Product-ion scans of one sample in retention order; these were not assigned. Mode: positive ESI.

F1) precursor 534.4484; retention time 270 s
Ion m/z,I
435.3513,100
534.4543,76
433.1602,55
452.3683,48
433.1414,45
439.1257,39
397.0404,31
100.1133,30
499.2273,20
417.1494,20

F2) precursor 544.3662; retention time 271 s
Ion m/z,I
544.3700,100
100.1133,55
527.4597,7
509.3559,5
83.0886,3
484.2219,3
227.0785,2

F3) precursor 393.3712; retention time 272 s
Ion m/z,I
393.3731,100
149.0239,84
150.0261,76
151.0285,54
109.1024,50
167.0346,13
281.1649,13
168.0362,10
280.1625,10
169.0373,8

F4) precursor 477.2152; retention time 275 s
Ion m/z,I
417.1585,100
335.1769,57
361.0959,38
279.1142,28
271.2050,20
305.0343,16
223.0511,16
215.1422,10
477.2173,7
243.1739,5

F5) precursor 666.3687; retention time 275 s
Ion m/z,I
621.3082,100
666.3663,93
509.1836,11
565.2456,9

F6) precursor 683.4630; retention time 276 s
Ion m/z,I
623.3129,100
622.3102,15
511.1881,13
567.2554,11
683.4539,11
510.1856,8
621.3049,5
566.2457,5

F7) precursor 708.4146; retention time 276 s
Ion m/z,I
88.1135,100
621.3077,50
88.0761,8
706.1497,8
509.1841,5
565.2463,5

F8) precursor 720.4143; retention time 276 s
Ion m/z,I
720.4116,100
621.3090,25
100.1134,21
83.0870,2
718.1090,2
509.1875,2
565.2485,1

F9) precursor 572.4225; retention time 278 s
Ion m/z,I
572.4249,100
555.4720,28
537.4684,22
555.4313,16
100.1079,8
519.4957,8
512.3627,8
421.2726,3
266.9971,3
184.0729,2

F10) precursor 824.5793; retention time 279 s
Ion m/z,I
824.5717,100
806.5646,96
704.2983,37
184.0723,23
764.3558,14
621.3105,6
703.2962,5
722.3044,4
720.2946,3
703.3320,3

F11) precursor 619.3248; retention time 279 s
Ion m/z,I
560.1553,100

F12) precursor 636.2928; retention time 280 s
Ion m/z,I
621.3062,100
621.2882,31
565.2493,6
271.2043,4

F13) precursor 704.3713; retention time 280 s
Ion m/z,I
644.2932,100
643.2902,10
184.0720,5
84.0816,4

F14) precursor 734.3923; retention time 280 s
Ion m/z,I
734.3914,100
621.3063,76
114.0919,9
509.1837,9
184.0712,8
565.2402,7
692.2510,4
565.2561,3
279.1221,3
674.2075,3

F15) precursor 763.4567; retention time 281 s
Ion m/z,I
143.1541,100
703.3007,22
143.1175,18
621.3013,4

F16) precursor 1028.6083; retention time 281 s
Ion m/z,I
621.3082,100
638.3344,37
1028.6074,15
565.2461,7
509.1851,5

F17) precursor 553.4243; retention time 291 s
Ion m/z,I
553.4208,100
59.0632,22
74.0993,2
536.3431,2
302.2295,1
284.2521,1
100.1102,1
241.1641,1
493.3163,1
100.1152,1

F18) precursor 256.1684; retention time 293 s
Ion m/z,I
239.1402,100
256.1662,55
163.0761,49
127.0862,29
154.9774,21
214.1564,19
105.0355,18
113.9514,14
84.0825,9
85.0430,8

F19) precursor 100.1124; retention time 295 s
Ion m/z,I
55.0583,100
83.0882,71
100.1145,60
53.0420,5

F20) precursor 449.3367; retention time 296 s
Ion m/z,I
449.3372,100
59.0632,60
350.3431,16
431.4188,2
350.1768,2
350.2209,2

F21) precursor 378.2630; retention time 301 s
Ion m/z,I
279.0903,100
256.9659,21
100.1132,16
295.2135,15
257.9639,10
357.7517,6
201.0546,6
297.0115,4
282.9895,3
194.0921,3

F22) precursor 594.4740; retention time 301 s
Ion m/z,I
594.4731,100
100.1128,20
477.3963,10
559.4728,10
397.3817,7
577.4836,5
531.4895,5
184.0845,4
577.4514,4
487.0627,3

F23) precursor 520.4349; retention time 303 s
Ion m/z,I
88.1136,100
88.0765,28
184.0718,13
503.3320,12
503.3031,9
421.2661,8
100.1152,8
502.3610,8
502.3412,7
460.3865,7

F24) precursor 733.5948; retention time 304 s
Ion m/z,I
675.5424,100
184.0736,28
733.5945,18

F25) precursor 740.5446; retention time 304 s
Ion m/z,I
697.5270,100
698.5288,93
722.5071,39
638.4442,30
680.5641,23
515.4680,20
639.4484,19
639.4808,18
617.4188,17
557.4714,12

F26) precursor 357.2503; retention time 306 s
Ion m/z,I
357.2485,100
348.2427,32
162.9456,22
264.2631,10
236.2352,9
222.0193,8
118.9204,6
100.1158,4
166.0636,3
88.1125,3

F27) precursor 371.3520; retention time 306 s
Ion m/z,I
59.0629,100
100.1131,82
101.1148,78
241.1757,77
129.0530,54
353.3488,53
101.0657,45
147.0654,45
111.0462,42
59.0713,29

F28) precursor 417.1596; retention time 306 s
Ion m/z,I
357.2491,100
417.1573,72
348.2421,24
162.9493,11
386.7721,9
184.0758,9
335.1747,8
361.0938,5
387.2600,4
236.2359,4

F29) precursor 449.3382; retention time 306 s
Ion m/z,I
449.3355,100
59.0634,57
350.3430,14
389.3382,4
100.1127,2
414.3308,2
366.1603,2

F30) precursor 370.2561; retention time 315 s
Ion m/z,I
370.2574,100
162.9464,26
361.2536,22
262.2552,16
222.0202,8
118.9206,4
86.0942,3
239.1494,3
136.9291,3
294.2103,3

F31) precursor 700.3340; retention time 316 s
Ion m/z,I
641.4109,100
184.0727,62
146.9781,32
495.4296,29
698.5078,28
655.4694,27
540.4627,25
517.4134,21
306.2865,19
517.4310,15

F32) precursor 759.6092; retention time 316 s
Ion m/z,I
701.5574,100
184.0732,25
759.5994,25

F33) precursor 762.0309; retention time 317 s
Ion m/z,I
762.0361,100
723.5406,63
703.5649,44
724.5469,34
732.0251,28
184.0738,18
540.4731,16
701.5704,16
664.4697,13
702.5635,9

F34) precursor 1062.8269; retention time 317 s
Ion m/z,I
1062.8151,100
723.5411,87
701.5587,77
724.5410,14
184.0742,12
664.4589,11
540.4724,4

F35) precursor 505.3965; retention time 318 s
Ion m/z,I
505.4003,100
59.0652,29
422.1766,5
445.3493,5
339.1828,5
422.2158,4
115.0872,3
445.3729,3

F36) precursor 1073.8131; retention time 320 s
Ion m/z,I
723.5389,100
1073.8116,90
664.4699,14
724.5323,7
625.5070,5
724.5598,4
664.4924,3

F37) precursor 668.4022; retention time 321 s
Ion m/z,I
651.3802,100
668.4036,33
595.3156,29
539.2543,10
159.0799,9
253.1194,9
215.1430,8
623.3517,6
231.0788,5
309.1827,4

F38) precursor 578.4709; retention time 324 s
Ion m/z,I
578.4775,100
433.3655,57
479.3718,34
100.1142,21
419.3460,20
543.4754,19
461.3957,12
307.3024,9
561.4931,8
391.3602,8

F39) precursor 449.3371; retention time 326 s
Ion m/z,I
449.3409,100
59.0636,44
350.3445,14
431.3765,12
419.2365,5
149.0217,3
150.0290,3
290.1877,2
100.1147,2
366.2169,2

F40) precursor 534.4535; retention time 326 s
Ion m/z,I
534.4463,100
88.1129,44
88.0775,29
439.1311,7
517.3486,7
397.0422,4
517.2213,3
397.0547,3

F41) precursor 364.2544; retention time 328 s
Ion m/z,I
364.2560,100
355.2558,23
162.9472,22
281.1607,10
222.0190,7
250.2505,6
281.2057,5
100.1153,4
294.2079,3
280.1676,2

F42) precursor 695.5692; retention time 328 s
Ion m/z,I
695.5616,100
636.4901,27
580.5371,17
512.4995,11
506.4993,2
482.5052,1
579.5169,1
488.4808,1

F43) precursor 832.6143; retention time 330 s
Ion m/z,I
774.5608,100
184.0718,12

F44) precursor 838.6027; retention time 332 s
Ion m/z,I
780.5485,100
838.6022,35
184.0728,12
753.5208,4

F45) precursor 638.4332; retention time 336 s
Ion m/z,I
621.3105,100
638.4285,78
509.1817,22
565.2436,18
88.1129,13
453.1198,5
279.1152,4
223.0540,3

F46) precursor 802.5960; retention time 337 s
Ion m/z,I
219.1734,100
220.1767,71
785.5262,48
729.4648,10
203.1425,6

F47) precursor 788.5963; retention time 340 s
Ion m/z,I
788.5924,100
730.5362,83
184.0727,20

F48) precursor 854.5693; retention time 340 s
Ion m/z,I
854.5675,100
577.5189,34
184.0736,12
837.5485,5

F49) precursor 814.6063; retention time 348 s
Ion m/z,I
756.5499,100
814.6042,31
184.0732,12

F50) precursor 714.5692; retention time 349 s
Ion m/z,I
703.5720,100
573.4886,58
184.0729,39
666.4822,36
542.4913,22
520.5093,4

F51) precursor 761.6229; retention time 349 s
Ion m/z,I
703.5731,100
184.0735,24
761.6233,20

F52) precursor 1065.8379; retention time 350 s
Ion m/z,I
703.5740,100
1065.8459,61
725.5541,57
184.0723,13
666.4781,11

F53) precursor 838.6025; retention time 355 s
Ion m/z,I
780.5514,100
653.5430,25
184.0725,13

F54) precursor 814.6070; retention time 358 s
Ion m/z,I
756.5524,100
629.5428,21
184.0738,14
628.5347,5
673.5197,4

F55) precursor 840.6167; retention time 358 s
Ion m/z,I
782.5672,100
840.6144,26
184.0734,11

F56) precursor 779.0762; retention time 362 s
Ion m/z,I
751.5701,100
595.4684,87
184.0727,61
719.4617,60
729.5800,47
720.4639,46
692.4837,32
754.5314,27
752.5838,27
596.4662,25

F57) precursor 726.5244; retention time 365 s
Ion m/z,I
681.4716,100
667.4866,82
543.4879,41
119.0868,30
585.4816,15
542.4968,10
547.3925,8
413.3294,8
184.0793,7
666.4843,7

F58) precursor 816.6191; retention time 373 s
Ion m/z,I
758.5677,100
816.6135,28
184.0735,13

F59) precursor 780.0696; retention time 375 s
Ion m/z,I
759.5677,100
758.5668,59
760.5742,47
184.0728,43
721.4744,26
597.4805,17
185.0751,5
575.4991,4

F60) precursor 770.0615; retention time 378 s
Ion m/z,I
580.5369,100
758.5676,18
581.5405,17
759.5706,17
579.5331,13
184.0731,7
752.5498,6
770.0582,5

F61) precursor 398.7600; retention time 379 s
Ion m/z,I
319.1954,100
398.7651,27
125.0004,8
295.1949,6
163.0183,5
86.0989,3

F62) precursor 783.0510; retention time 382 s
Ion m/z,I
184.0731,100
780.5490,6
781.5491,5
758.5666,5
759.5732,4
125.0003,4

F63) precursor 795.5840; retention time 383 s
Ion m/z,I
795.5742,100
784.5791,69
579.5315,60
606.5523,45
184.0731,17
778.5548,14
654.5508,10
747.4940,8
623.4993,6
605.5515,6

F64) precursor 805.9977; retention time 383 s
Ion m/z,I
785.5808,100
184.0731,96
784.5839,73
747.4978,55
623.4955,32
786.5714,21
786.6023,20
746.4706,18
747.5654,15
622.4871,10

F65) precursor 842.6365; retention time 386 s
Ion m/z,I
784.5833,100
842.6357,21
184.0732,11

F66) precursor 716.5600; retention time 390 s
Ion m/z,I
716.5521,100
575.5016,44
184.0730,19

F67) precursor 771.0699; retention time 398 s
Ion m/z,I
184.0727,100
185.0761,29
186.0781,12
760.5799,6
629.5389,5
768.5773,3
761.5867,3
124.9993,3

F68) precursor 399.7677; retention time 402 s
Ion m/z,I
321.2104,100
399.7672,26
295.1939,12
163.0170,4
86.0957,3

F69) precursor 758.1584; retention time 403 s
Ion m/z,I
184.0731,100

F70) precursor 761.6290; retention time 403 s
Ion m/z,I
184.0727,100
185.0750,39
759.1575,17
125.0001,10
184.9617,5
86.0980,4
497.3417,4
496.3380,3

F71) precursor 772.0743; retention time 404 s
Ion m/z,I
760.5843,100
761.5854,96
184.0734,63
772.0736,34
723.4903,15
599.5009,11
724.5013,9
600.5048,8
185.0748,5
504.3447,4

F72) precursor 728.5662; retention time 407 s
Ion m/z,I
587.5321,100
338.2766,94
710.5907,70
337.2732,66
339.2798,56
391.2788,47
390.2754,34
548.5383,32
392.2839,28
236.2368,14

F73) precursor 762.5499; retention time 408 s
Ion m/z,I
184.0730,100
185.0762,41
186.0775,18
385.2732,6
760.1528,5
124.9995,3

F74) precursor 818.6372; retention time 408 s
Ion m/z,I
760.5825,100
184.0732,33
810.5970,7

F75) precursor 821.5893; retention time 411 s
Ion m/z,I
184.0736,100
810.5964,55
185.0761,13
649.5140,7
811.5962,6
773.4968,6
812.6021,3

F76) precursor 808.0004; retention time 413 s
Ion m/z,I
787.5991,100
786.5944,82
184.0725,52
788.6071,40
749.5107,14
185.0754,8
625.5165,8

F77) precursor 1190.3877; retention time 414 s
Ion m/z,I
808.5782,100
786.5968,74
1190.3716,59
787.6036,12
749.5156,7
809.5847,6
184.0733,6
625.5156,4

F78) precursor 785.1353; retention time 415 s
Ion m/z,I
184.0733,100
782.5652,15
760.5889,14
783.5703,13
761.5893,12
185.0746,8
603.5318,4

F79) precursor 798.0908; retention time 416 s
Ion m/z,I
786.5972,100
787.6016,82
184.0733,48
798.0854,32
749.5071,16
750.5080,13
625.5160,10
626.5217,9
185.0759,5
603.5316,3

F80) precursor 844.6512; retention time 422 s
Ion m/z,I
786.5982,100
844.6502,25
184.0728,11

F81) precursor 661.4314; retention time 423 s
Ion m/z,I
661.4384,100
605.3734,25
549.3152,11
493.2542,7
437.1883,3
264.2664,3
493.2310,2
549.2834,1
613.4597,1

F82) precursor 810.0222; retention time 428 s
Ion m/z,I
184.0733,100
807.6295,22
785.6602,20
626.5176,19
750.5055,19
750.5272,15
759.6287,7
782.6104,7
723.5444,7
748.5639,6

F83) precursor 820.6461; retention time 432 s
Ion m/z,I
762.5992,100
184.0732,48

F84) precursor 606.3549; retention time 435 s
Ion m/z,I
279.1153,100
336.1812,88
280.1186,81
335.1781,59
272.2097,43
223.0526,39
550.2558,35
271.2065,32
494.1938,21
224.0556,20

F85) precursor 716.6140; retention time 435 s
Ion m/z,I
716.6168,100
339.2911,64
378.2787,35
575.5106,31
100.1129,28
506.3663,12
321.2113,10
327.2823,9
575.5499,8
462.2988,8

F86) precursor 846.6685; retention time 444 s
Ion m/z,I
788.6142,100
846.6597,29
184.0731,11

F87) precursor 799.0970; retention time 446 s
Ion m/z,I
184.0727,100
788.6167,11
789.6166,8
781.6583,5
185.0754,4
786.5975,3

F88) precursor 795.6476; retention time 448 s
Ion m/z,I
736.5610,100
612.5676,50
184.0735,6

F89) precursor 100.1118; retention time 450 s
Ion m/z,I
55.0582,100
83.0879,77
100.1148,68
53.0422,4

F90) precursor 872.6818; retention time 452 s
Ion m/z,I
814.6292,100
184.0732,13

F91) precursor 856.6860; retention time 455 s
Ion m/z,I
798.6289,100
184.0725,11
796.6295,5
797.5056,3

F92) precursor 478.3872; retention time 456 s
Ion m/z,I
88.1134,100
478.3838,57
88.0779,15
461.3006,5
371.0993,3
419.3174,3

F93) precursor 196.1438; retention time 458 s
Ion m/z,I
113.9504,100
154.9772,97
196.1429,56
112.0509,33
69.9634,21
154.0946,20
71.9432,11
179.0928,10
178.1214,7
54.9400,6

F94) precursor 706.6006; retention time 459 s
Ion m/z,I
565.5508,100
88.0776,21
184.0703,16
88.1142,11
591.5773,5
629.5181,4

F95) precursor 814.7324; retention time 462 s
Ion m/z,I
184.0724,100
185.0755,40
796.6756,19
812.0784,8
124.9999,6

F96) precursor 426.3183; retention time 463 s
Ion m/z,I
426.3191,100
417.3171,16
162.9460,11
264.2629,9
100.1137,2
243.1450,2
222.0241,2
396.7840,1
86.0957,1
118.9224,1

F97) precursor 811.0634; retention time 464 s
Ion m/z,I
751.5764,100
627.5830,58
184.0728,21
626.5791,18
750.5795,10
750.5475,3
586.5735,3

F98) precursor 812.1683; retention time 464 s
Ion m/z,I
809.6492,100
810.6488,90
184.0724,88
812.1575,81
787.6656,69
788.6641,63
750.5763,19
751.5835,17
776.5981,16
627.5856,12

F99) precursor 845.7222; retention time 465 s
Ion m/z,I
787.6668,100
845.7167,25
184.0733,15

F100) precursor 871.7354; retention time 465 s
Ion m/z,I
813.6815,100
871.7327,16
184.0731,15

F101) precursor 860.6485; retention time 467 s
Ion m/z,I
802.6326,100
830.6395,53
787.6678,38
835.6672,28
809.6508,24
184.0734,23
801.5334,18
801.1050,14
761.5836,13
776.5847,11

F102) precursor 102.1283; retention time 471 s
Ion m/z,I
102.1294,100
60.0480,46
60.0842,18
58.0685,16
74.0990,14
72.0837,3
61.0683,1

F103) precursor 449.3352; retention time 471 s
Ion m/z,I
449.3388,100
59.0632,58
419.3115,32
350.3452,15
431.2412,4
419.3286,4
410.3364,4
350.3303,4
127.0866,3
265.1186,3

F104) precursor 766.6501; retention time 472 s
Ion m/z,I
766.6544,100
264.2684,11
184.0733,7
604.6044,4
581.5442,3
625.5005,3
586.5936,3
236.2367,3
723.5389,2
282.2755,1

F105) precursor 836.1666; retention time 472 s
Ion m/z,I
776.5895,100
652.6003,72
777.5939,20
836.1622,16
653.6052,13

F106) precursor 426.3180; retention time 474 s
Ion m/z,I
426.3190,100
417.3141,19
162.9462,12
262.2514,7
100.1129,6
222.0196,5
264.2684,2
184.0736,2
118.9193,1
411.3158,1

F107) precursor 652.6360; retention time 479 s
Ion m/z,I
652.6338,100
355.2852,26
643.5264,24
617.5381,18
379.2829,17
634.6160,15
519.4448,10
634.6022,8
435.3421,6
575.4972,6

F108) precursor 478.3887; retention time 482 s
Ion m/z,I
88.1135,100
478.3844,63
88.0772,17
427.8057,14

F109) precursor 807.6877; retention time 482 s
Ion m/z,I
807.6890,100
748.6150,19
624.6270,6
184.0731,3
748.5601,2
624.5652,1
748.4943,1
594.6176,1
624.4929,1
747.5922,1

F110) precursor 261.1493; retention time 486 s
Ion m/z,I
98.9752,100
201.0657,55
140.0006,43
99.9808,40
159.0325,39
141.0032,33
160.0362,27
200.0233,23
160.0071,15
244.1187,14

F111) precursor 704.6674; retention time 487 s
Ion m/z,I
704.6657,100
184.0734,19
59.0638,9
628.6104,4
185.0745,3
628.5881,2
646.6156,2
702.3436,1
262.2437,1
335.2301,1

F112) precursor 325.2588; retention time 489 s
Ion m/z,I
325.2573,100
88.1133,85
208.1712,46
224.1243,36
226.1796,32
100.1107,29
265.1613,25
242.1862,19
242.9435,14
180.1797,12

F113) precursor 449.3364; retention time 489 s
Ion m/z,I
449.3381,100
59.0627,62
350.3429,14
419.3309,4
428.8282,3
410.3280,3
366.2246,3

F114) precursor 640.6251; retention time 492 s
Ion m/z,I
640.6164,100
622.6104,31
605.5432,19
341.2999,7
339.2924,5
340.2933,4
282.2798,2
623.5673,2
367.3023,2
341.2589,2

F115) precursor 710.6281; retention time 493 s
Ion m/z,I
710.6259,100
100.1136,20
593.5989,9
592.5919,8
665.4653,4
611.6227,3
611.5938,3
369.3476,3
236.2383,2
83.0881,2

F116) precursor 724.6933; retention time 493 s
Ion m/z,I
724.6882,100
689.4812,50
364.2642,25
361.2759,24
664.4692,23
609.5875,15
707.5103,12
665.4725,11
369.3494,8
88.1143,8

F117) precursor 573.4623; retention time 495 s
Ion m/z,I
573.4691,100
59.0627,41
521.3184,10
252.9822,5
314.2717,4
384.3248,2

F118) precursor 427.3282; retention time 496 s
Ion m/z,I
427.3263,100
418.3208,23
162.9467,11
264.2705,10
222.0182,4
118.9203,2
295.2044,2
406.3346,2
184.0741,2
308.2156,2

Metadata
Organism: Homo sapiens
Clinical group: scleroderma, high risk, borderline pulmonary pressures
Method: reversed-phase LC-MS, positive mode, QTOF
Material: plasma
Treatment: rest
Title: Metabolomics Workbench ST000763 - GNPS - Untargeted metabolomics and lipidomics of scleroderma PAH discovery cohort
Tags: Metabolomics Workbench, ST000763, MS analysis
Repository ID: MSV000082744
